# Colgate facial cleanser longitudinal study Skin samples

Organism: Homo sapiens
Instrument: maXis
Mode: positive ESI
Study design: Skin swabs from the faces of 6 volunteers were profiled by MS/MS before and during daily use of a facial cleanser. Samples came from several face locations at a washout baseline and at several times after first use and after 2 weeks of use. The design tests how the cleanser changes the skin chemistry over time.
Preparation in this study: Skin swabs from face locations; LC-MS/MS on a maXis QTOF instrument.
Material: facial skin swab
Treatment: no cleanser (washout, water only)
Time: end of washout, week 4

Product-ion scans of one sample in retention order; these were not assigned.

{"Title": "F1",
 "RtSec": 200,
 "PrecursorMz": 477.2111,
 "Mz": [86.0970, 95.0474, 139.0384, 151.0403, 161.0260, 163.0835, 167.0721, 170.0506, 189.0475, 204.0790, 215.1038, 221.0625, 223.1445, 225.1105, 228.0616, 233.0801, 263.1231, 264.1081, 267.1069, 271.0164, 278.0942, 279.1416, 279.1822, 297.1480, 298.1534, 307.1378, 313.0919, 333.1385, 345.1480, 363.1652, 363.2053, 370.1607, 385.2098, 421.1829, 475.2333, 475.3247],
 "h": [63, 69, 56, 41, 56, 56, 55, 39, 53, 70, 50, 44, 40, 45, 36, 38, 38, 62, 48, 44, 59, 97, 53, 100, 43, 45, 45, 43, 66, 43, 47, 56, 58, 45, 45, 44]}

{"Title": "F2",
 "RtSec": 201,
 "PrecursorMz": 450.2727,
 "Mz": [121.0371, 130.0909, 133.0856, 134.0848, 171.1204, 177.0565, 177.1077, 183.1023, 217.9928, 223.0914, 241.0833, 243.0851, 243.1576, 245.1348, 248.1307, 251.1099, 258.1613, 260.0879, 261.1560, 264.1560, 265.1346, 267.1133, 275.0903, 307.1255, 315.0887, 316.0910, 335.1248, 337.1981, 350.1511, 411.1307, 413.2410, 418.2197, 421.1735, 430.2201, 433.2657, 447.2370],
 "h": [23, 19, 100, 19, 24, 25, 40, 21, 27, 19, 29, 23, 22, 25, 32, 26, 20, 19, 22, 19, 21, 21, 18, 19, 23, 30, 27, 20, 32, 36, 26, 23, 22, 27, 33, 21]}

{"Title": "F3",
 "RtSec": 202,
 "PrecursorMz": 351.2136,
 "Mz": [159.1151, 167.0688, 167.1070, 178.1264, 181.0530, 184.0705, 189.1475, 191.0737, 197.1143, 203.1489, 207.1358, 211.1444, 215.1623, 225.1042, 231.0488, 231.1387, 235.0928, 247.1315, 279.1626, 285.0977, 303.1876, 310.2671, 333.1147, 333.1636, 333.2082, 334.1970, 334.9968, 335.1911, 335.2202, 349.1557, 349.1917, 351.2123],
 "h": [1, 2, 1, 1, 1, 2, 1, 1, 1, 1, 1, 1, 1, 1, 1, 2, 2, 1, 1, 1, 1, 1, 1, 1, 4, 1, 1, 1, 1, 1, 4, 100]}

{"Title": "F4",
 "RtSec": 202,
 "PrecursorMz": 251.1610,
 "Mz": [179.0239, 180.9979, 191.0689, 251.1625],
 "h": [8, 7, 4, 100]}

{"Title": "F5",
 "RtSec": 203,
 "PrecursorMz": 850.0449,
 "Mz": [94.0424, 131.0531, 155.9826, 161.0871, 191.1015, 195.0642, 225.0313, 236.9630, 248.9107, 255.1221, 256.9667, 265.9571, 275.0980, 299.9214, 310.1089, 339.9366, 340.1118, 370.1043, 411.9459, 431.9436, 441.9906, 451.9658, 471.9569, 521.1215, 543.9523, 563.9462, 592.4749, 597.2350, 607.9576, 675.9725, 775.3094, 807.9972, 809.0142, 810.0190, 847.2965, 850.0502],
 "h": [9, 8, 11, 9, 7, 10, 6, 7, 6, 10, 12, 10, 8, 8, 10, 7, 7, 7, 18, 8, 8, 8, 6, 7, 8, 10, 8, 7, 8, 27, 7, 100, 9, 7, 7, 48]}

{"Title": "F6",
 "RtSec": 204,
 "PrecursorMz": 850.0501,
 "Mz": [175.9865, 177.0510, 182.9627, 197.0812, 222.1618, 226.0307, 227.0058, 228.9116, 245.9372, 248.9095, 257.0431, 273.0776, 279.0848, 285.1235, 291.0752, 307.1622, 317.9385, 320.9094, 331.1131, 337.3218, 340.9413, 345.2053, 374.1995, 391.2285, 391.9282, 439.2368, 451.9762, 515.9749, 543.9499, 629.9854, 655.9644, 656.0093, 675.9816, 807.9933, 808.9904, 850.0447],
 "h": [18, 12, 9, 11, 17, 9, 9, 12, 11, 12, 10, 9, 13, 19, 9, 9, 8, 13, 9, 12, 9, 12, 10, 10, 11, 10, 10, 11, 14, 11, 13, 10, 19, 100, 22, 74]}

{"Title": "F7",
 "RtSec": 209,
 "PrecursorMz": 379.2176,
 "Mz": [121.0631, 131.0524, 135.0734, 160.0380, 163.0395, 177.0475, 178.0614, 181.0540, 195.0972, 197.0810, 198.0478, 205.1171, 231.1131, 238.1403, 248.0585, 274.1381, 285.1149, 305.1859, 305.2239, 316.1502, 319.1122, 319.1477, 320.1602, 321.1311, 330.0632, 335.1710, 337.8283, 359.1060, 359.1556, 362.0874, 377.1710, 379.2172],
 "h": [15, 31, 17, 28, 14, 21, 19, 25, 15, 15, 5, 17, 21, 9, 19, 22, 12, 19, 13, 10, 13, 14, 13, 17, 12, 13, 6, 12, 20, 14, 15, 100]}

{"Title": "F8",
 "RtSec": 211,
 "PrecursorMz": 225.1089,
 "Mz": [95.0855, 98.0508, 144.9821, 187.0032, 189.1216, 197.1262, 207.1356, 209.1449, 211.0253, 225.1068],
 "h": [6, 3, 8, 11, 12, 6, 6, 13, 6, 100]}

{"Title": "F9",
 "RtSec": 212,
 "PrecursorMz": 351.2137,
 "Mz": [109.0643, 131.0425, 137.0574, 152.0782, 165.0592, 165.0884, 166.0883, 167.1073, 171.1129, 186.1116, 197.0867, 203.1035, 235.0955, 244.2580, 249.0911, 257.0977, 261.1244, 267.0950, 309.1705, 317.1785, 331.1765, 332.1852, 333.1725, 333.2063, 333.2971, 335.1771, 341.1319, 349.1544, 349.1984, 351.2107],
 "h": [5, 4, 5, 3, 4, 4, 2, 9, 3, 6, 4, 4, 5, 1, 3, 4, 4, 2, 3, 2, 3, 5, 7, 5, 3, 5, 3, 8, 12, 100]}

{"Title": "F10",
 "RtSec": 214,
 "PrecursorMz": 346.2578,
 "Mz": [81.0693, 93.0663, 105.0411, 153.0906, 153.1662, 155.1095, 167.0621, 181.0531, 185.1036, 209.1253, 227.1222, 232.1485, 233.1453, 235.0613, 235.0838, 243.9400, 248.1882, 253.1256, 262.9990, 263.1684, 271.0811, 289.1364, 295.1214, 296.1065, 303.1839, 305.1250, 311.2144, 313.1013, 328.1792, 329.1791, 346.2623],
 "h": [20, 19, 17, 15, 15, 17, 16, 15, 13, 15, 12, 17, 19, 18, 12, 6, 15, 11, 13, 16, 18, 15, 15, 11, 25, 15, 15, 12, 11, 5, 100]}

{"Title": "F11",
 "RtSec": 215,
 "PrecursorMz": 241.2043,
 "Mz": [95.0907, 103.0766, 110.1048, 123.1156, 140.1418, 157.0961, 159.0782, 161.1853, 167.1407, 195.0942, 200.1642, 205.2001, 220.0722, 223.2005, 226.0163, 226.8949, 229.0758, 230.0723, 241.2009],
 "h": [14, 12, 15, 100, 14, 5, 13, 4, 16, 8, 44, 14, 7, 11, 14, 8, 7, 6, 94]}

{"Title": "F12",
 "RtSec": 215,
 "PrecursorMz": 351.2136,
 "Mz": [101.0583, 104.0746, 183.0969, 200.0699, 205.1220, 216.1884, 233.0520, 237.0770, 252.1364, 255.1573, 285.0581, 293.1278, 300.9727, 304.2307, 306.2429, 308.1314, 313.2936, 315.2006, 317.1149, 322.1427, 329.8682, 333.2097, 349.1308, 349.1979, 349.2578, 351.2117],
 "h": [12, 8, 12, 13, 12, 9, 12, 13, 10, 11, 5, 10, 10, 7, 10, 10, 8, 3, 10, 5, 3, 22, 7, 51, 16, 100]}

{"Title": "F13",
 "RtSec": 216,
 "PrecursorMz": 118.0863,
 "Mz": [118.0844, 118.1247, 118.2275, 118.2552],
 "h": [100, 11, 2, 3]}

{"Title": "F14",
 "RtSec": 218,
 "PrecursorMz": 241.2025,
 "Mz": [80.0552, 81.0653, 123.1203, 125.0920, 125.1282, 135.0850, 140.1460, 153.1316, 181.9322, 183.0930, 218.9949],
 "h": [14, 6, 100, 21, 15, 23, 30, 16, 6, 18, 17]}

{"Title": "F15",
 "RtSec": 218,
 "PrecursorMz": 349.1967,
 "Mz": [99.0456, 120.0796, 142.1331, 154.0967, 156.0787, 156.9062, 183.0784, 183.0969, 216.1375, 235.0871, 249.1227, 251.1722, 259.0669, 262.0922, 264.0975, 275.1291, 275.1583, 288.2035, 292.0031, 303.1937, 308.1280, 308.2776, 309.1503, 313.1648, 315.2023, 331.1652, 333.2003, 347.1223, 347.1699, 347.2193, 349.2016],
 "h": [14, 7, 12, 9, 7, 3, 5, 10, 5, 3, 7, 6, 6, 7, 9, 8, 6, 8, 8, 9, 7, 5, 6, 10, 5, 11, 12, 7, 34, 6, 100]}

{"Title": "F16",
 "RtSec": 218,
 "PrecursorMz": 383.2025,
 "Mz": [123.0392, 133.0631, 151.0344, 167.0642, 181.0420, 182.1269, 183.0999, 188.1125, 191.1278, 193.1187, 207.1244, 225.1031, 249.1570, 277.1797, 279.1592, 281.1323, 283.1363, 283.2014, 284.1015, 305.2025, 335.2141, 336.1928, 340.2223, 347.1608, 348.1895, 359.2192, 360.2464, 365.1771, 366.1845, 366.8197, 367.2377, 381.1177, 381.1984, 383.2033],
 "h": [23, 12, 13, 16, 13, 9, 13, 10, 17, 10, 11, 13, 16, 10, 8, 17, 11, 14, 10, 16, 10, 12, 9, 10, 11, 10, 12, 13, 16, 4, 10, 10, 41, 100]}

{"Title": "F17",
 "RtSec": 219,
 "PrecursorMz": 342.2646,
 "Mz": [101.0614, 109.0659, 119.0849, 128.0846, 161.0513, 163.0698, 166.0619, 178.0884, 181.0478, 183.1057, 190.0669, 195.0749, 198.1781, 199.0701, 212.0190, 219.1356, 248.0771, 249.1787, 269.1914, 271.0651, 283.1555, 285.1887, 293.0982, 299.0246, 313.2130, 323.2016, 325.1602, 327.2172, 329.0635, 340.1957, 342.2625],
 "h": [11, 11, 12, 13, 7, 17, 25, 17, 20, 6, 9, 12, 12, 4, 4, 9, 7, 9, 7, 2, 11, 7, 10, 11, 8, 2, 10, 13, 12, 29, 100]}

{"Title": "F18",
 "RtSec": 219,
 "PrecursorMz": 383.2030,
 "Mz": [93.0730, 97.0795, 123.0342, 133.0676, 137.0563, 141.0804, 154.0561, 159.0819, 164.0851, 214.1187, 223.0941, 225.1158, 231.1440, 235.1575, 239.1187, 240.0782, 241.1412, 245.1931, 249.1478, 261.1572, 267.1247, 307.2076, 310.1792, 313.2152, 325.2001, 328.0683, 339.2015, 340.1744, 345.3434, 349.1982, 351.2250, 365.1601, 365.1906, 381.1386, 381.1981, 383.2059],
 "h": [28, 21, 18, 17, 30, 12, 15, 15, 19, 9, 12, 11, 19, 16, 17, 14, 12, 25, 15, 14, 14, 19, 11, 19, 9, 11, 18, 12, 13, 13, 14, 10, 9, 16, 23, 100]}

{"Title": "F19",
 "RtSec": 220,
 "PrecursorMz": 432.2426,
 "Mz": [89.0615, 93.0676, 115.0344, 133.0909, 151.1072, 154.0909, 167.0660, 179.1322, 183.0286, 190.1289, 199.1042, 221.1310, 224.8062, 243.1194, 244.0865, 247.0271, 259.0661, 263.1221, 265.1612, 269.1271, 271.0406, 289.1342, 293.1696, 293.2171, 314.1448, 327.1541, 329.1029, 353.1926, 359.1357, 373.1595, 377.2243, 378.2335, 414.2387, 417.0855, 430.2665, 430.3458],
 "h": [57, 41, 24, 49, 31, 27, 26, 22, 14, 19, 18, 22, 16, 22, 25, 18, 28, 29, 22, 31, 39, 26, 18, 100, 26, 24, 22, 22, 30, 15, 23, 24, 15, 17, 16, 37]}

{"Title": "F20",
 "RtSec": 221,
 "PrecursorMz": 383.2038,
 "Mz": [80.0248, 99.0406, 109.0655, 113.0951, 175.1277, 197.9898, 204.0454, 207.1407, 209.1134, 223.0496, 239.0848, 242.1787, 247.1352, 249.0983, 263.1281, 264.1336, 265.1371, 267.1189, 267.1554, 275.1507, 291.1214, 317.0482, 323.8583, 339.1830, 339.2361, 345.1086, 366.1901, 366.2306, 367.2062, 367.2713, 381.1441, 381.2010, 381.3550, 383.2027],
 "h": [12, 16, 21, 20, 8, 23, 11, 17, 20, 8, 12, 9, 12, 6, 13, 17, 17, 20, 15, 16, 10, 13, 3, 10, 14, 11, 16, 12, 14, 13, 9, 34, 10, 100]}

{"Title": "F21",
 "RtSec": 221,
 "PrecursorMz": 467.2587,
 "Mz": [111.0804, 124.0788, 134.0863, 135.1076, 181.0818, 193.0560, 206.1126, 223.1172, 225.1114, 243.0270, 249.1097, 250.1513, 251.1526, 265.0667, 267.1254, 304.1758, 311.2024, 311.2245, 315.0807, 317.1825, 321.1261, 330.1098, 331.1887, 365.2402, 370.1741, 375.1787, 413.2260, 420.2706, 428.2420, 429.2090, 435.2212, 436.1667, 449.2647, 465.2079, 465.2480, 467.2552],
 "h": [10, 19, 18, 16, 32, 11, 13, 12, 17, 15, 14, 13, 27, 13, 11, 15, 13, 13, 11, 15, 11, 12, 12, 14, 15, 16, 13, 13, 14, 15, 11, 13, 25, 38, 52, 100]}

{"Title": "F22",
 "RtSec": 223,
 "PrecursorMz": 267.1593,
 "Mz": [108.9300, 111.1133, 163.0760, 163.1073, 164.1413, 177.1729, 197.1171, 203.1375, 209.1802, 233.0910, 236.0909, 244.1012, 249.1537, 252.1515, 267.1557],
 "h": [5, 14, 19, 14, 16, 5, 15, 17, 18, 10, 19, 15, 19, 10, 100]}

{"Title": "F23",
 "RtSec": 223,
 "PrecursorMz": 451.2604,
 "Mz": [139.1101, 173.1186, 177.0894, 187.0917, 190.0327, 190.0935, 191.0658, 203.0701, 207.0972, 215.1225, 218.1344, 221.1001, 231.1281, 239.1211, 241.1385, 267.1583, 274.1464, 286.1943, 293.1352, 293.2169, 297.0346, 321.1851, 335.1732, 337.1018, 339.1419, 351.1394, 354.1783, 377.1473, 403.1771, 406.2152, 427.1462, 433.2252, 433.2513, 435.2283, 449.2508, 451.2668],
 "h": [9, 7, 6, 10, 6, 10, 8, 6, 8, 14, 6, 10, 10, 8, 7, 9, 8, 13, 7, 9, 7, 6, 8, 6, 7, 7, 8, 8, 7, 8, 11, 12, 8, 7, 22, 100]}

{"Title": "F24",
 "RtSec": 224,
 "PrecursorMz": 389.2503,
 "Mz": [93.0600, 121.0991, 137.1008, 147.0396, 159.1018, 167.0787, 183.0176, 187.0965, 188.0714, 191.0704, 193.0845, 220.0635, 225.1178, 235.0877, 245.1361, 260.1980, 263.1101, 267.0518, 271.0605, 279.0894, 279.2364, 304.1735, 306.0785, 311.1429, 327.1700, 335.2598, 336.2582, 351.1443, 358.1176, 370.2696, 371.1440, 373.1653, 376.1592, 387.1627, 387.2299, 389.2520],
 "h": [6, 7, 7, 5, 8, 11, 6, 7, 5, 8, 6, 5, 5, 6, 11, 6, 6, 6, 7, 5, 9, 5, 5, 7, 6, 5, 6, 6, 5, 6, 6, 6, 5, 9, 9, 100]}

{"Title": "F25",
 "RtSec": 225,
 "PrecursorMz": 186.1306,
 "Mz": [107.0539, 163.1188, 164.0472, 167.0949, 170.0525, 181.1269, 181.9529, 186.1307],
 "h": [13, 100, 3, 11, 16, 21, 16, 24]}

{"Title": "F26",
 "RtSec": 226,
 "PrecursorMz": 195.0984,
 "Mz": [176.2403, 195.0975],
 "h": [3, 100]}

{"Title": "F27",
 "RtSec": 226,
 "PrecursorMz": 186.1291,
 "Mz": [113.9612, 133.1278, 149.0930, 163.1168, 164.1215, 167.1393, 168.0513, 178.9880, 181.1230, 182.1945, 186.1271],
 "h": [14, 5, 15, 100, 23, 13, 14, 11, 13, 5, 92]}

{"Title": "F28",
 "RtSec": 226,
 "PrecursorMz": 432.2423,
 "Mz": [102.0862, 113.0580, 137.1007, 165.0922, 172.0406, 173.1220, 188.0833, 193.0832, 205.0790, 206.1514, 213.0983, 235.0530, 235.1622, 242.1170, 249.1512, 251.1709, 261.1243, 271.1732, 288.1134, 293.2106, 297.1403, 303.1111, 311.1528, 311.2050, 328.2520, 331.2150, 344.1565, 349.9714, 377.2552, 385.1177, 397.1618, 397.2299, 414.2526, 415.1084, 430.2414, 432.2411],
 "h": [28, 17, 28, 35, 19, 81, 30, 23, 22, 22, 23, 28, 15, 16, 36, 32, 24, 17, 20, 23, 16, 22, 16, 18, 31, 25, 18, 21, 16, 17, 21, 17, 24, 26, 26, 100]}

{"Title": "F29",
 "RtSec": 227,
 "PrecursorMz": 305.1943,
 "Mz": [111.0452, 129.0571, 137.0621, 145.1044, 147.0668, 158.0885, 169.1158, 171.0144, 173.1337, 179.1129, 191.1032, 191.1524, 201.1108, 213.0551, 215.1299, 216.1386, 220.1313, 265.1367, 268.1910, 273.1154, 287.1897, 289.1852, 303.1951],
 "h": [24, 33, 17, 11, 16, 7, 10, 11, 10, 15, 10, 13, 90, 14, 33, 13, 15, 8, 10, 5, 100, 8, 8]}

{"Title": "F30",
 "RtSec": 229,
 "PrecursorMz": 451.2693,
 "Mz": [138.0674, 140.0707, 167.0661, 175.0721, 179.0694, 193.0944, 205.1340, 211.1597, 233.0701, 234.1304, 237.1054, 247.0553, 249.0481, 251.1221, 281.0748, 281.1809, 299.0918, 317.1742, 323.0547, 335.1423, 335.2199, 336.2185, 355.1762, 379.1466, 389.2301, 391.2202, 417.2621, 418.2091, 422.2542, 431.2377, 433.1866, 433.2648, 434.2190, 436.1851, 449.1956, 449.2530],
 "h": [28, 24, 60, 23, 33, 29, 32, 21, 21, 42, 33, 28, 40, 52, 22, 40, 25, 33, 23, 34, 33, 27, 21, 39, 32, 30, 32, 25, 31, 22, 22, 25, 26, 21, 40, 100]}

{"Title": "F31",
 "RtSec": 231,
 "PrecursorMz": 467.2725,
 "Mz": [96.0644, 123.0389, 133.0976, 139.0454, 165.0648, 184.9341, 203.0986, 222.1264, 228.1321, 235.1088, 236.0784, 243.0710, 246.9685, 247.1692, 251.1243, 267.1600, 292.1654, 307.1557, 310.1181, 321.1750, 354.2258, 366.1836, 392.0364, 393.2814, 395.1930, 405.1963, 407.2325, 408.2366, 409.1412, 447.2525, 449.2696, 450.3156, 464.2695, 465.2581, 465.3166, 467.2768],
 "h": [4, 7, 5, 7, 4, 6, 5, 4, 6, 5, 8, 8, 4, 5, 8, 6, 9, 8, 5, 9, 7, 5, 4, 10, 8, 4, 5, 5, 5, 7, 12, 5, 10, 28, 6, 100]}

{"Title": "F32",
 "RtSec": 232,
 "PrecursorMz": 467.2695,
 "Mz": [109.0674, 111.0760, 113.0600, 127.0754, 139.0488, 163.0727, 169.0842, 195.0951, 203.1352, 209.0161, 211.1291, 226.1121, 227.1387, 235.0480, 252.1288, 255.0605, 261.1523, 263.1166, 267.1178, 287.1625, 290.1285, 293.1632, 295.0955, 317.0811, 345.1622, 351.2153, 365.2358, 389.1843, 428.4013, 435.2441, 436.2068, 449.2622, 450.2578, 465.2101, 465.2429, 467.2719],
 "h": [5, 7, 7, 6, 5, 6, 6, 5, 5, 4, 5, 5, 6, 5, 13, 5, 5, 5, 5, 5, 5, 4, 5, 5, 7, 5, 5, 5, 6, 6, 5, 5, 5, 6, 19, 100]}

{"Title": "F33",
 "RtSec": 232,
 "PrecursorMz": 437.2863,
 "Mz": [123.0462, 130.9528, 133.0880, 145.0679, 157.0966, 159.0782, 161.1321, 166.0583, 168.0673, 169.1139, 170.1163, 172.0478, 175.1045, 179.0729, 225.0858, 233.0824, 253.1419, 255.1949, 266.2339, 274.0465, 277.1016, 291.1441, 293.1293, 295.0749, 339.1482, 346.8274, 351.1947, 376.2521, 393.2299, 418.2520, 420.2766, 430.0717, 435.2052, 435.2336, 435.2732, 437.2838],
 "h": [4, 4, 3, 4, 4, 5, 4, 4, 4, 4, 4, 5, 4, 6, 4, 5, 4, 3, 4, 4, 4, 3, 5, 3, 3, 3, 6, 3, 4, 5, 4, 3, 8, 18, 17, 100]}

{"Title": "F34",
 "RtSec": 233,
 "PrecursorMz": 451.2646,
 "Mz": [95.0891, 123.0398, 131.0818, 156.0770, 165.0541, 177.1014, 179.0998, 189.1154, 201.1699, 206.0498, 206.1183, 209.1114, 235.0772, 249.1418, 250.0391, 250.1535, 251.1252, 251.1602, 252.1683, 282.1613, 290.1426, 291.1945, 294.2072, 297.0754, 317.1406, 331.2107, 333.2042, 339.2726, 374.1530, 391.3111, 430.1837, 435.2411, 436.2760, 449.1869, 449.2504, 451.2633],
 "h": [28, 20, 15, 15, 32, 21, 15, 22, 26, 16, 24, 17, 17, 17, 16, 23, 26, 45, 30, 19, 19, 16, 17, 17, 20, 20, 23, 15, 16, 17, 18, 16, 17, 21, 82, 100]}

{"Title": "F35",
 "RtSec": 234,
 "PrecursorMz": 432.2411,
 "Mz": [132.0928, 140.1131, 150.1313, 163.1146, 173.1176, 177.0915, 183.1356, 193.0592, 201.0987, 208.1363, 217.1523, 225.1060, 231.1242, 236.1541, 240.1107, 242.1232, 243.1750, 244.1043, 245.1412, 246.1664, 247.1243, 262.1320, 268.0656, 291.0605, 293.2219, 306.1178, 311.1948, 311.2343, 316.1658, 340.1860, 343.2639, 352.1331, 373.1363, 414.2607, 415.2551, 432.2384],
 "h": [13, 15, 15, 20, 14, 15, 13, 12, 19, 13, 15, 19, 18, 18, 15, 23, 20, 14, 15, 22, 17, 14, 14, 13, 34, 13, 15, 19, 13, 16, 14, 17, 14, 15, 18, 100]}

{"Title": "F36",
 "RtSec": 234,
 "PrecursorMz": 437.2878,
 "Mz": [89.0623, 123.0441, 133.0810, 165.0565, 179.1046, 184.0673, 199.1326, 208.0766, 211.1380, 213.0793, 217.1466, 225.1047, 233.0826, 235.0884, 237.1090, 247.0874, 248.1653, 260.1669, 267.1594, 286.0826, 332.1785, 337.0993, 343.1965, 355.1938, 375.2062, 392.2265, 394.2329, 401.0593, 417.2236, 419.2373, 419.2846, 420.2561, 435.1809, 435.2307, 435.2686, 437.2814],
 "h": [31, 12, 9, 12, 8, 13, 8, 10, 7, 7, 8, 10, 10, 8, 8, 8, 11, 10, 9, 8, 7, 7, 8, 10, 11, 8, 7, 8, 7, 9, 7, 10, 8, 31, 40, 100]}

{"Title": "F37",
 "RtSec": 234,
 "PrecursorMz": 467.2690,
 "Mz": [117.0889, 153.0756, 166.0283, 173.0755, 201.1618, 209.0160, 213.1118, 213.1357, 226.1096, 233.1077, 235.0986, 242.1494, 247.0896, 248.1291, 250.1105, 251.1204, 251.1616, 252.1600, 256.0686, 261.1416, 265.1347, 267.1165, 283.1642, 307.1580, 309.1631, 335.1682, 339.1931, 349.1553, 373.1864, 385.2341, 404.2485, 447.2422, 449.2578, 464.2635, 465.2430, 467.2708],
 "h": [7, 7, 7, 6, 6, 5, 5, 5, 6, 7, 6, 6, 8, 6, 6, 11, 6, 6, 6, 5, 6, 7, 7, 9, 6, 6, 6, 6, 6, 6, 5, 7, 17, 5, 17, 100]}

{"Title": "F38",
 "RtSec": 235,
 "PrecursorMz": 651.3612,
 "Mz": [132.1097, 169.0900, 219.0618, 224.0744, 237.1360, 271.1303, 278.1001, 291.1398, 292.1469, 311.1461, 335.2253, 336.1513, 337.1187, 349.2169, 357.1274, 365.1607, 395.2124, 399.1190, 417.1691, 425.2913, 428.2492, 439.2668, 467.2801, 473.2289, 489.1100, 489.1990, 534.1787, 536.2617, 543.0447, 563.1988, 595.3521, 603.2348, 632.3606, 648.2666, 649.3533, 651.3593],
 "h": [10, 6, 7, 6, 8, 9, 8, 6, 7, 7, 7, 9, 17, 7, 12, 8, 8, 9, 13, 8, 11, 7, 9, 7, 9, 7, 6, 10, 7, 7, 7, 6, 6, 13, 16, 100]}

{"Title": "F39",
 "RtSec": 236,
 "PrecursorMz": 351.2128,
 "Mz": [107.0892, 123.0792, 139.0681, 151.1100, 153.1280, 156.1451, 161.1316, 169.1201, 178.0703, 179.0650, 185.0850, 212.1350, 234.1162, 235.1256, 236.0911, 238.0044, 251.1375, 285.1745, 327.1526, 333.2114, 334.1893, 349.1591, 349.1926, 349.2230, 351.2120],
 "h": [11, 3, 6, 7, 11, 13, 9, 6, 7, 10, 9, 6, 31, 11, 2, 8, 27, 6, 6, 9, 6, 12, 22, 11, 100]}

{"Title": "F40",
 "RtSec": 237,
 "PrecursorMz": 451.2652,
 "Mz": [120.9936, 124.0451, 133.9328, 169.1002, 169.1207, 175.0948, 175.1237, 177.0993, 203.1133, 221.9965, 226.0867, 249.1490, 250.1522, 251.1342, 272.0979, 276.1698, 292.1327, 307.1264, 307.1635, 323.1942, 333.0540, 335.1902, 336.2219, 347.1410, 359.2154, 369.1785, 393.2245, 399.2506, 407.2008, 412.2831, 417.2120, 431.2195, 434.2770, 449.0209, 449.2510, 451.2664],
 "h": [11, 8, 11, 11, 8, 14, 10, 11, 9, 10, 9, 16, 7, 19, 9, 7, 7, 11, 12, 8, 10, 15, 8, 14, 11, 7, 13, 8, 8, 10, 8, 15, 12, 11, 62, 100]}
